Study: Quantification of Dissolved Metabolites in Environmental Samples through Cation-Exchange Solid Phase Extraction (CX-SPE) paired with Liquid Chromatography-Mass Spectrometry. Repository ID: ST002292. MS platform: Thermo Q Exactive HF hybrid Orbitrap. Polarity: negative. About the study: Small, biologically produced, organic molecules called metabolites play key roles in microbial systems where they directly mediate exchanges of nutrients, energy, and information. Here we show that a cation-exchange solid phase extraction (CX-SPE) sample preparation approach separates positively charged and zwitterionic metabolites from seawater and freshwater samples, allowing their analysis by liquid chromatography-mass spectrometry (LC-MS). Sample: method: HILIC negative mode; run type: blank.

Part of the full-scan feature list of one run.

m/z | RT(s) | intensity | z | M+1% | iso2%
187.073 | 514 | 1.3e5 | - | - | -
69.008 | 514 | 1.3e5 | - | - | -
172.051 | 514 | 1.3e5 | - | - | -
142.040 | 514 | 1.2e5 | - | - | -
229.084 | 514 | 1.2e5 | - | - | -
95.975 | 514 | 1.2e5 | - | - | -
176.817 | 514 | 1.2e5 | - | - | -
154.061 | 514 | 1.2e5 | - | - | -
117.045 | 514 | 1.1e5 | - | - | -
235.121 | 514 | 1.1e5 | - | - | -
151.051 | 514 | 1.1e5 | - | - | -
98.035 | 514 | 1.1e5 | - | - | -
141.066 | 514 | 1.1e5 | - | - | -
99.055 | 514 | 1.1e5 | - | - | -
115.050 | 514 | 1.1e5 | - | - | -
217.073 | 514 | 1.1e5 | - | - | -
123.019 | 514 | 1.0e5 | - | - | -
137.046 | 514 | 1.0e5 | - | - | -
355.099 | 514 | 1.0e5 | - | - | -
180.813 | 514 | 1.0e5 | - | - | -
112.040 | 514 | 9.8e4 | - | - | -
203.057 | 514 | 9.7e4 | - | - | -
119.034 | 514 | 9.6e4 | - | - | -
170.047 | 514 | 9.4e4 | - | - | -
93.045 | 514 | 8.8e4 | - | - | -
139.062 | 514 | 8.6e4 | - | - | -
115.003 | 514 | 7.3e4 | - | - | -
88.987 | 514 | 6.9e4 | - | - | -
100.003 | 514 | 6.9e4 | - | - | -
112.014 | 514 | 6.8e4 | - | - | -
177.041 | 514 | 6.8e4 | - | - | -
185.046 | 514 | 6.7e4 | - | - | -
178.054 | 514 | 6.0e4 | - | - | -
227.069 | 514 | 5.9e4 | - | - | -
84.044 | 514 | 5.8e4 | - | - | -
100.960 | 514 | 5.5e4 | - | - | -
243.088 | 514 | 4.8e4 | - | - | -
133.040 | 515 | 2.7e5 | - | - | -
201.078 | 515 | 2.6e5 | - | - | -
79.956 | 515 | 2.1e5 | - | - | -
239.106 | 515 | 2.1e5 | - | - | -
161.083 | 515 | 2.0e5 | - | - | -
156.056 | 515 | 1.8e5 | - | - | -
237.090 | 515 | 1.7e5 | - | - | -
164.082 | 515 | 1.7e5 | - | - | -
89.013 | 515 | 1.4e5 | - | - | -
243.100 | 515 | 1.4e5 | - | - | -
191.057 | 515 | 1.2e5 | - | - | -
119.061 | 515 | 1.1e5 | - | - | -
228.070 | 515 | 7.1e4 | - | - | -
227.093 | 515 | 6.6e4 | - | - | -
123.067 | 515 | 6.6e4 | - | - | -
158.035 | 515 | 6.6e4 | - | - | -
244.120 | 515 | 5.5e4 | - | - | -
122.071 | 516 | 8.8e4 | - | - | -
115.029 | 516 | 7.7e4 | - | - | -
229.063 | 516 | 4.3e4 | - | - | -
131.061 | 516 | 3.9e4 | - | - | -
324.837 | 517 | 1.0e5 | - | - | -
156.944 | 517 | 1.0e5 | - | - | -
320.841 | 517 | 7.7e4 | - | - | -
560.876 | 517 | 5.9e4 | - | - | -
173.957 | 518 | 2.7e5 | 1 | 19 | -
272.019 | 518 | 1.4e5 | - | - | -
322.839 | 518 | 1.1e5 | - | - | -
292.892 | 518 | 7.8e4 | - | - | -
166.014 | 518 | 4.1e4 | - | - | -
258.922 | 518 | 3.9e4 | - | - | -
61.017 | 519 | 2.5e5 | - | - | -
188.939 | 519 | 6.1e4 | - | - | -
212.134 | 519 | 4.5e4 | - | - | -
91.039 | 519 | 3.8e4 | - | - | -
139.975 | 519 | 3.5e4 | - | - | -
212.235 | 520 | 4.8e4 | - | - | -
393.010 | 520 | 3.7e4 | - | - | -
184.109 | 520 | 3.6e4 | - | - | -
366.036 | 521 | 5.3e4 | - | - | -
297.154 | 521 | 5.0e4 | - | - | -
194.940 | 522 | 1.3e5 | - | - | -
201.089 | 522 | 9.2e4 | - | - | -
104.024 | 522 | 8.3e4 | - | - | -
166.957 | 522 | 7.5e4 | - | - | -
95.060 | 522 | 5.6e4 | - | - | -
269.116 | 522 | 5.0e4 | - | - | -
101.035 | 522 | 4.7e4 | - | - | -
84.044 | 522 | 3.9e4 | - | - | -
108.032 | 522 | 3.7e4 | - | - | -
233.155 | 522 | 3.5e4 | - | - | -
96.984 | 523 | 2.5e5 | - | - | -
61.017 | 523 | 1.7e5 | - | - | -
153.039 | 523 | 7.8e4 | - | - | -
211.912 | 523 | 5.5e4 | - | - | -
471.944 | 523 | 4.5e4 | - | - | -
127.896 | 523 | 4.1e4 | - | - | -
221.154 | 523 | 4.0e4 | - | - | -
116.034 | 523 | 3.8e4 | - | - | -
61.116 | 524 | 1.5e5 | - | - | -
94.931 | 524 | 4.9e4 | - | - | -
126.066 | 524 | 3.9e4 | - | - | -
125.899 | 525 | 8.7e4 | - | - | -
